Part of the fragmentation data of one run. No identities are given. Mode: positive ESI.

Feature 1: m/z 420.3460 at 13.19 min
107.963,12
109.105,12
129.985,11
149.130,10
158.960,11
168.016,12
173.092,12
183.109,11
186.189,12
201.130,11
210.129,13
216.921,17
218.923,13
225.124,13
253.196,12
254.165,12
256.177,12
296.217,12
350.306,15
378.280,14
380.302,17
399.792,11
401.323,13
404.218,13
405.357,13
418.337,16
418.407,11
420.342,100

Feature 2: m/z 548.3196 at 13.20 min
149.128,20
150.125,36
191.087,22
196.114,75
204.081,23
209.016,23
228.146,21
260.074,30
262.067,38
269.273,24
271.239,23
274.141,21
298.352,20
312.246,26
377.211,24
417.226,21
460.324,23
477.324,32
478.350,21
479.342,49
487.415,21
507.355,23
509.370,28
545.481,35
546.303,100
546.414,47
546.498,95
548.318,100

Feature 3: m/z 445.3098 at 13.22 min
116.051,10
129.994,10
147.120,13
158.968,18
159.093,11
163.033,12
210.125,10
213.177,10
218.101,11
226.954,10
230.185,12
274.256,14
279.229,10
293.109,10
387.347,10
401.284,12
403.302,23
404.299,12
405.303,10
406.324,13
414.890,11
426.320,13
427.243,12
442.377,13
442.441,15
442.466,11
443.284,17
445.306,100

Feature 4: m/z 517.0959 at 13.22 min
116.053,19
137.068,5
150.126,18
156.139,7
172.115,25
173.118,8
184.896,5
186.130,19
224.153,5
282.180,5
316.024,6
326.020,7
360.180,8
455.367,5
473.296,11
473.363,9
475.317,23
476.321,5
477.333,100
478.333,18
479.347,28
495.351,8
500.109,18
501.103,7
502.107,13
514.435,9
515.137,13
515.437,9

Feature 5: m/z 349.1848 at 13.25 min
118.069,9
128.143,12
129.147,18
157.134,9
160.113,13
167.998,11
184.066,13
199.967,9
268.258,10
303.132,8
347.019,5
347.292,10
347.346,9
349.184,100

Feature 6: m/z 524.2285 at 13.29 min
116.051,7
139.140,6
142.066,9
149.031,6
172.118,11
186.128,8
204.098,9
231.089,6
256.066,6
274.095,6
287.158,15
294.234,6
310.300,11
311.318,8
319.133,11
320.136,30
321.147,6
322.140,6
331.341,6
357.183,12
481.344,6
484.362,7
521.387,9
521.483,6
522.400,8
522.498,23
522.596,100
524.230,18

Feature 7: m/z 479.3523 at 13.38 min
95.087,4
150.129,4
167.994,10
184.977,3
193.153,3
285.136,3
290.098,3
362.875,4
377.308,4
387.308,4
421.303,3
437.349,6
441.309,6
441.352,4
443.340,4
459.328,3
461.336,3
462.344,4
463.348,5
465.321,4
476.326,8
476.375,8
476.422,8
476.888,3
477.102,6
477.335,100
477.417,12
479.348,89

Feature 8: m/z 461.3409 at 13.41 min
167.993,4
172.117,7
197.132,3
219.199,4
243.936,4
268.260,4
269.260,5
270.970,3
279.189,4
306.889,4
309.986,3
327.303,3
333.111,3
359.293,3
363.231,5
379.336,3
391.325,4
417.317,6
418.318,3
418.405,6
419.316,6
421.311,4
429.323,4
443.323,4
443.361,3
458.316,6
459.321,47
461.340,100

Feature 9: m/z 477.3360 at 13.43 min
116.051,12
118.046,5
161.093,4
168.992,4
172.113,5
174.122,4
177.169,5
194.012,4
199.177,4
236.065,4
270.979,6
341.893,5
353.272,4
391.267,4
393.324,4
419.292,5
429.327,4
435.329,7
437.278,4
437.339,4
439.289,6
458.269,4
461.331,9
474.105,6
475.098,38
475.321,33
475.394,7
477.334,100

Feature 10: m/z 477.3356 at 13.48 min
116.055,10
118.045,7
142.073,6
167.991,5
172.115,10
173.118,6
174.107,8
205.099,5
217.197,5
255.226,5
270.975,7
364.074,5
394.363,5
397.162,6
410.354,5
417.275,5
435.324,7
439.292,10
460.330,7
461.328,5
474.104,15
474.411,6
475.098,58
475.272,4
475.319,38
475.410,12
475.803,5
477.333,100

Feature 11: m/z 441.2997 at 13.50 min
109.101,3
122.093,3
123.115,3
148.024,2
150.126,2
150.143,2
171.115,2
209.131,3
215.181,3
249.221,2
257.188,2
293.228,2
315.154,5
317.899,3
325.135,3
326.202,2
396.422,3
397.437,2
398.314,2
399.191,2
401.019,3
403.297,2
421.346,8
422.347,3
436.723,2
439.281,19
439.359,4
441.297,100

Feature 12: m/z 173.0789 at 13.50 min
133.076,7
135.107,8
141.055,8
171.157,10
173.077,100

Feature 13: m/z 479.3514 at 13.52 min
116.053,5
118.050,5
135.016,5
137.135,5
150.024,5
167.995,6
172.114,5
311.280,4
315.157,4
332.262,5
365.229,4
405.274,4
411.355,4
412.118,4
437.338,4
439.140,4
439.280,19
440.203,6
440.304,5
441.296,100
442.299,16
461.337,4
475.110,5
476.412,8
477.093,13
477.335,60
477.420,9
479.350,78

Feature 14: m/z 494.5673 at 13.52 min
156.137,2
161.128,3
167.991,3
184.112,2
190.925,2
213.238,2
233.151,2
242.281,4
270.318,3
273.256,2
306.164,2
330.291,2
425.345,2
437.356,2
447.292,2
451.348,4
453.312,3
454.222,6
455.291,3
455.332,3
457.320,3
471.329,2
491.364,2
492.291,3
492.346,2
492.407,2
492.452,12
494.565,100

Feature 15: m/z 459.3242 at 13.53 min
95.091,12
121.099,13
124.120,11
135.145,11
155.120,11
163.127,10
167.998,11
193.117,10
214.163,10
253.201,12
283.244,11
294.228,11
321.015,12
415.121,17
415.287,10
416.106,19
417.313,15
418.308,16
418.399,81
419.401,25
428.317,11
439.350,10
442.323,11
456.466,19
457.310,25
457.363,10
457.462,15
459.325,100

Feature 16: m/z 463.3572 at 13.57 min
109.099,1
116.058,1
128.141,1
165.078,1
171.100,1
172.119,1
174.130,1
186.094,1
214.254,1
226.948,1
233.160,1
242.286,2
276.172,1
281.145,1
307.228,1
328.219,1
351.319,1
379.399,1
396.413,1
419.319,1
419.348,1
421.312,1
447.371,1
460.274,1
460.385,1
461.340,12
461.423,1
463.355,100

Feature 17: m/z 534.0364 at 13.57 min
128.139,8
142.076,7
150.128,30
167.998,9
204.087,13
206.089,15
245.739,8
249.062,8
254.257,7
282.276,100
284.297,11
300.290,29
311.309,8
346.123,7
381.270,7
434.751,8
445.321,9
463.354,10
464.359,7
491.366,9
491.423,10
492.337,10
495.347,15
531.472,8
532.353,10
532.407,14
532.482,25
534.031,24

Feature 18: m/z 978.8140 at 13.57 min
172.116,3
438.268,2
441.297,18
442.300,6
463.354,2
477.398,2
560.501,100
561.504,36
562.510,9

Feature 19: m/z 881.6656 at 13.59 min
217.107,22
218.113,3
270.974,3
399.327,3
441.297,33
442.303,12
443.314,3
459.318,4
460.329,5
461.338,36
462.340,11
463.299,2
463.355,100
464.358,32
465.303,3
465.323,3
465.364,7
466.535,16
467.296,3
467.358,4
467.537,6
471.099,4
472.106,4
474.109,3
481.365,4
878.610,4
879.671,3
881.668,10

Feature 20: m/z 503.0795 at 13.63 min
116.054,6
150.127,13
164.141,5
172.112,14
173.076,4
173.102,5
330.212,5
330.269,6
336.184,5
337.210,5
396.157,5
410.383,5
456.554,5
459.321,11
460.331,12
461.337,49
462.342,15
463.355,100
464.357,24
465.308,5
465.369,6
481.366,9
483.373,5
500.277,4
500.427,8
500.509,7
501.394,11
501.479,5

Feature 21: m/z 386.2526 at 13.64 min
115.964,7
172.114,9
184.072,7
198.136,5
213.159,7
274.128,7
278.070,3
304.173,100
304.954,5
305.175,25
306.170,5
307.287,3
340.352,6
341.355,5
384.261,9
384.335,12
384.384,6
386.252,82

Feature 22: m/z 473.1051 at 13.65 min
116.052,36
118.050,6
128.064,6
129.152,6
135.002,6
167.994,8
172.115,41
173.119,8
190.126,7
194.009,10
204.088,6
223.136,5
270.979,10
279.896,7
286.043,5
291.884,7
324.271,5
337.923,5
394.146,5
397.158,6
429.311,8
470.473,8
471.106,100
471.330,7
471.366,15
471.417,8
471.477,8
473.102,86

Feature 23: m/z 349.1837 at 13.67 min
90.974,7
107.965,9
136.110,5
137.019,7
167.992,7
177.015,6
205.036,5
218.102,8
223.150,4
265.177,5
276.168,7
279.017,5
347.120,3
347.180,7
347.224,4
349.184,100

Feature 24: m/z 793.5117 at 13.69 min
109.095,12
110.061,14
136.108,18
146.979,13
150.127,20
164.141,12
172.115,14
174.112,14
202.987,12
226.954,14
236.980,11
311.010,11
429.302,16
441.289,17
481.282,13
521.435,12
547.472,35
548.477,27
549.478,18
681.374,15
730.443,11
738.566,12
754.499,15
789.541,13
790.530,22
791.529,44
791.636,16
793.505,100

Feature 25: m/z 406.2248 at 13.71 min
104.104,5
135.003,4
135.115,5
163.144,4
167.993,69
168.994,16
169.989,13
184.075,7
197.134,5
230.911,4
237.228,5
246.926,4
253.193,4
255.172,5
262.259,5
264.268,5
265.268,4
270.977,6
284.295,10
348.270,4
353.332,4
365.142,5
366.374,12
367.385,4
403.310,4
404.241,5
404.327,7
406.222,100

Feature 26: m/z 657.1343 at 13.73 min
116.057,21
120.966,12
150.125,25
164.012,12
193.004,15
223.968,12
265.251,12
268.078,22
334.051,11
336.058,10
339.289,53
367.232,11
390.109,42
484.003,29
487.002,12
495.432,13
517.418,11
603.533,100
604.538,43
605.546,11
613.441,12
615.474,11
621.544,19
640.568,18
654.161,11
654.589,18
655.403,11
657.130,78

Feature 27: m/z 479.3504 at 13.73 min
318.010,2
437.337,2
441.137,2
441.297,100
442.299,13
477.329,8
477.409,3
479.344,10

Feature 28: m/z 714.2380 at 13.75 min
150.127,100
151.129,21
156.139,35
164.010,21
164.143,22
172.112,52
172.143,15
226.952,27
242.120,16
251.241,19
259.107,16
325.272,17
415.243,88
416.246,21
417.241,15
431.217,17
433.304,16
471.104,17
475.319,34
476.318,34
575.504,53
576.512,34
628.254,16
657.566,16
712.401,19
712.481,21
712.588,17
714.242,72

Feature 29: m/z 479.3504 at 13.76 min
159.121,2
187.165,2
199.180,6
200.181,2
202.162,2
257.232,2
309.240,2
310.308,3
357.334,2
375.269,2
419.329,3
433.343,2
437.332,3
439.357,2
441.297,100
442.301,11
457.293,2
459.316,2
460.251,2
462.313,3
476.310,3
476.340,5
476.420,4
477.291,3
477.333,10
477.401,17
477.849,4
479.346,21

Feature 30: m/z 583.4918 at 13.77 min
135.001,6
135.105,8
150.127,24
151.129,11
164.143,6
167.075,6
171.079,7
172.119,8
186.129,10
186.975,7
204.176,6
255.070,7
282.279,7
291.217,6
301.181,7
312.179,8
345.120,6
358.215,7
517.087,9
526.527,7
568.012,6
579.927,7
580.495,9
580.574,11
581.321,7
581.428,7
581.466,29
583.490,100

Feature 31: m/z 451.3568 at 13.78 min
109.101,9
135.004,13
139.116,9
143.119,8
167.001,7
169.000,10
177.049,8
193.056,7
199.176,20
217.195,11
224.144,7
281.128,7
282.284,9
288.155,10
296.255,7
301.998,8
305.221,8
396.290,10
407.298,8
407.332,7
409.355,10
413.261,7
431.350,9
434.260,7
448.299,7
448.385,10
449.340,20
451.352,100

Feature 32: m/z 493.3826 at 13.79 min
172.118,1
204.088,1
212.110,2
226.960,1
243.288,1
270.315,1
280.261,1
282.277,16
283.279,2
300.004,1
318.001,1
362.924,1
449.354,1
451.355,4
452.354,2
453.314,2
453.375,1
454.317,1
455.120,1
455.320,3
456.333,1
471.322,1
475.407,1
490.367,1
490.428,2
491.362,3
491.440,3
493.379,100

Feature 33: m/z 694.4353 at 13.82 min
150.128,44
196.166,8
226.953,11
283.275,7
342.100,10
368.078,9
396.142,15
398.145,9
424.138,100
425.142,37
426.139,17
459.327,14
460.341,10
461.337,8
491.278,9
550.509,9
560.502,21
561.484,10
627.427,7
629.456,11
681.459,8
690.786,8
691.473,9
691.510,15
691.694,8
692.476,16
692.784,9
694.434,88

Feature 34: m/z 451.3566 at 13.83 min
95.083,21
109.101,15
116.051,13
149.019,18
156.135,13
156.172,13
158.963,15
167.993,19
169.000,15
173.118,14
182.092,14
192.071,16
199.178,13
200.144,18
209.077,13
287.180,14
300.008,16
394.256,14
405.310,14
425.299,16
438.247,14
448.307,17
448.377,88
448.463,14
449.224,15
449.344,62
449.374,81
451.353,100

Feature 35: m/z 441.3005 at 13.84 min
116.055,3
172.117,2
424.380,2
438.371,2
438.419,2
439.292,3
439.376,100
441.298,48

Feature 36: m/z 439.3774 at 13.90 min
95.089,9
116.049,6
146.099,7
152.145,7
157.102,6
163.153,8
165.103,6
171.110,7
172.111,7
176.148,7
184.167,9
185.156,7
187.143,6
202.179,8
203.188,7
282.284,6
302.987,7
315.165,7
329.299,6
358.269,6
378.326,7
397.298,9
401.019,11
423.361,13
436.266,8
437.231,10
437.346,14
439.375,100

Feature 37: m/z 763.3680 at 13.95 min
150.130,36
158.967,8
172.112,9
173.079,13
184.071,10
210.092,11
239.179,8
264.283,8
270.980,9
314.159,9
339.191,9
343.211,8
347.078,14
348.073,9
403.136,100
404.147,31
405.141,10
437.486,10
440.276,8
482.304,8
603.526,8
727.122,8
760.381,9
760.512,10
760.582,9
761.500,15
761.688,12
763.365,77

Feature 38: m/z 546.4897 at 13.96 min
119.085,15
135.006,12
135.099,14
136.114,23
150.127,81
172.114,12
205.084,12
224.153,13
226.950,12
292.322,13
330.254,13
334.139,12
342.231,12
407.299,13
475.273,12
485.390,12
502.424,12
503.429,23
505.341,18
505.386,18
506.357,19
518.444,13
543.252,17
543.441,29
544.254,38
544.439,28
544.485,41
546.487,100

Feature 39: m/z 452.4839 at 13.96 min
102.091,5
136.010,5
137.131,5
160.113,5
196.071,4
209.082,6
226.217,5
228.233,18
237.069,5
256.262,7
258.280,7
267.151,5
268.258,5
268.936,4
283.280,6
315.009,6
415.307,6
419.246,4
423.282,5
433.377,5
449.374,8
450.083,4
450.185,8
450.304,8
450.360,9
450.404,14
450.501,5
452.481,100

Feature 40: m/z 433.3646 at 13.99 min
119.077,7
130.158,8
150.130,9
167.993,17
172.118,10
177.070,11
183.116,11
187.146,8
205.099,11
222.102,9
224.150,10
226.951,24
249.148,10
256.161,8
265.180,10
267.208,10
270.237,11
281.101,11
359.305,10
366.009,9
393.311,13
408.328,9
414.322,8
415.336,8
430.346,17
431.332,22
431.387,8
433.361,100

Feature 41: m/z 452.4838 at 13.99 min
167.995,6
172.114,8
194.186,6
198.186,9
200.200,7
221.142,6
226.157,6
227.212,5
228.228,6
229.238,6
242.288,6
256.075,8
256.261,18
291.295,5
313.151,6
315.000,9
315.140,6
327.364,6
396.305,6
411.996,6
425.389,6
432.338,6
449.379,10
450.340,11
450.381,8
450.414,5
450.851,6
452.485,100

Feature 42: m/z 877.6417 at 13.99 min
116.054,7
146.983,6
150.125,10
172.116,7
226.947,19
236.793,6
319.999,6
359.037,6
361.197,6
403.345,6
434.372,8
459.325,6
464.357,6
465.372,9
473.104,10
475.090,9
616.551,6
641.407,6
753.589,6
772.479,6
773.535,6
808.488,6
873.609,8
873.659,6
875.316,6
875.566,8
875.640,12
877.637,100

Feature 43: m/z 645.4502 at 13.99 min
136.111,17
150.127,100
151.132,28
204.085,13
225.102,15
266.121,12
269.224,17
281.144,12
292.166,12
293.187,12
339.176,13
339.216,13
357.198,19
359.216,56
360.219,17
361.195,15
361.227,14
560.886,13
601.485,15
602.309,14
603.384,22
628.441,14
642.479,13
642.536,14
642.600,19
643.435,86
643.570,13
645.448,100

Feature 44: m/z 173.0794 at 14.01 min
147.096,8
148.973,9
158.096,8
159.103,10
160.099,6
173.079,100

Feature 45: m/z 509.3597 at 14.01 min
172.114,11
198.139,4
226.954,6
236.037,4
270.311,6
299.986,6
318.006,11
319.009,6
320.005,5
421.356,4
422.235,4
440.403,4
465.364,7
465.522,4
466.165,8
466.375,14
467.327,5
467.382,6
468.333,6
469.171,4
469.347,14
470.172,5
471.358,8
506.468,14
507.338,7
507.366,7
507.474,16
509.358,100

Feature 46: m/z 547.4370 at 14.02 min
110.059,6
121.063,9
125.137,8
130.156,11
134.997,7
135.016,7
137.128,7
144.097,6
150.127,65
151.134,7
172.117,6
174.033,6
177.168,7
282.282,17
298.343,9
308.193,6
430.916,6
457.408,7
505.438,7
509.461,6
544.408,6
544.445,14
544.461,11
544.488,20
545.377,16
545.410,12
545.487,17
547.433,100

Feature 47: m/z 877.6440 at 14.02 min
150.131,32
158.962,13
167.974,14
172.115,14
173.082,14
198.074,13
217.100,16
226.208,11
226.949,16
237.161,12
242.013,15
243.942,14
310.925,12
340.345,15
379.266,15
453.238,13
471.100,28
472.124,15
473.102,26
585.263,13
640.827,12
652.462,13
672.541,13
673.600,12
873.636,15
874.620,16
875.633,15
877.640,100

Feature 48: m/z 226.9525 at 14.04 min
158.963,82
166.071,72
166.161,75
184.201,45
185.209,51
186.113,100
198.111,54
211.119,49
225.193,72

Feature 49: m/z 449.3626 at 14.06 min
107.081,5
134.007,5
145.073,5
152.014,17
167.088,4
173.139,5
182.122,4
192.178,5
198.963,4
211.134,4
226.950,16
228.236,4
271.174,4
282.270,4
297.236,4
297.273,5
321.241,5
379.938,4
387.399,5
405.310,4
407.327,6
408.260,4
408.337,4
411.258,4
430.268,4
432.280,4
446.383,7
449.360,100

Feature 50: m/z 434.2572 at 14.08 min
109.007,5
116.052,5
123.117,9
127.109,6
129.985,4
135.011,10
150.131,4
162.031,4
167.993,100
168.998,12
169.989,13
186.135,6
199.961,5
219.176,4
229.118,7
239.179,7
287.230,4
324.268,5
337.191,4
365.145,4
393.308,4
431.238,7
431.272,4
431.336,8
431.365,5
432.325,10
432.357,20
434.253,95

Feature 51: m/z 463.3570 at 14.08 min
97.097,6
138.125,6
150.126,5
159.966,5
165.162,5
167.993,5
172.111,7
179.113,6
193.120,7
205.761,6
235.149,5
242.279,12
245.225,6
256.958,6
269.217,5
293.201,5
311.294,6
311.993,6
363.262,6
390.122,6
405.346,6
419.327,8
421.345,9
423.242,6
460.402,17
460.448,6
461.341,61
463.352,100

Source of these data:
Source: Veillonella oral taxon 158
MS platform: maXis
Material: biofilm extract
Data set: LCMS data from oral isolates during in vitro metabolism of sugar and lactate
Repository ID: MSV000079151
